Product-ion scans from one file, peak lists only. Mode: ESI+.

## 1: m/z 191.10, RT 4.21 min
112.116[37]
113.126[76]
122.091[65]
123.026[19]
129.082[31]
130.171[100]
131.158[18]
145.156[11]
147.167[35]
150.014[15]
155.187[15]
172.117[41]
174.190[39]
182.107[24]

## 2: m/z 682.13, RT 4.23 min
400.264[18]
401.268[37]
429.105[17]
527.284[47]
548.447[25]
549.361[25]
621.525[26]
637.384[21]
639.335[18]
662.444[34]
663.387[100]
664.360[79]
665.344[21]
672.653[18]

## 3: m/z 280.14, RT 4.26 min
86.060[52]
146.136[39]
149.077[31]
166.082[89]
187.223[15]
192.106[31]
204.892[58]
215.133[30]
221.061[41]
233.096[67]
234.234[20]
235.195[17]
261.204[100]
262.197[93]

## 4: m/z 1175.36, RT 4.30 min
509.219[22]
671.271[40]
689.297[38]
833.284[36]
851.352[60]
852.367[18]
953.352[11]
995.328[48]
996.391[17]
1013.367[81]
1014.414[27]
1055.328[15]
1115.371[100]
1116.361[43]

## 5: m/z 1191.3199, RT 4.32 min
705.345[10]
849.266[9]
867.287[29]
868.357[10]
1011.252[21]
1012.173[7]
1029.334[54]
1030.400[16]
1071.361[15]
1072.395[6]
1131.332[100]
1132.342[53]
1146.141[3]
1173.347[13]

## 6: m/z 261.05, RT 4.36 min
129.099[80]
147.120[33]
148.148[50]
172.147[23]
197.151[13]
199.215[8]
214.170[14]
215.180[15]
216.151[6]
224.224[7]
232.888[7]
242.161[64]
243.117[100]
244.116[88]

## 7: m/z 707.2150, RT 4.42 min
365.283[100]
527.239[7]
543.209[6]
544.308[7]
587.257[7]
647.083[7]
662.404[12]
670.293[7]
687.498[27]
688.353[42]
689.378[40]
690.380[18]
696.676[10]
697.692[12]

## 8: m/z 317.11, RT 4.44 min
196.085[49]
203.247[14]
217.177[23]
227.122[17]
236.054[14]
254.272[15]
272.149[53]
280.130[32]
282.248[27]
298.275[100]
299.240[66]
300.170[31]
307.063[15]
307.984[37]

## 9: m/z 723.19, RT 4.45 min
494.378[20]
501.331[36]
553.072[17]
559.980[22]
593.490[32]
603.479[17]
633.232[18]
635.358[16]
679.224[34]
686.387[17]
704.383[100]
705.323[44]
706.226[29]
713.307[36]

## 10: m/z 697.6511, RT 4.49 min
527.254[33]
528.200[22]
543.252[21]
641.418[26]
654.255[23]
655.414[77]
656.494[38]
657.442[18]
663.567[17]
680.327[78]
681.367[100]
682.477[52]
683.453[20]
689.292[22]

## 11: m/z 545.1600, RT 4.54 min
365.180[15]
383.149[18]
414.238[13]
416.228[12]
454.288[13]
500.228[20]
501.342[17]
508.364[14]
509.320[16]
526.279[100]
527.341[100]
528.288[26]
535.150[40]
536.165[33]

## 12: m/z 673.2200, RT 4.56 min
359.169[21]
509.427[25]
510.282[43]
511.252[20]
583.243[16]
628.293[60]
629.402[53]
630.406[21]
653.828[18]
654.463[100]
655.396[97]
656.350[34]
662.995[29]
664.193[16]

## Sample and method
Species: Bacillus
Mass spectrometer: LTQ FT
This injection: method: nanoDESI LTQ FT; material: bacterial colony
Study: MS/MS networking guided analysis of molecule and gene cluster families - Figure 1
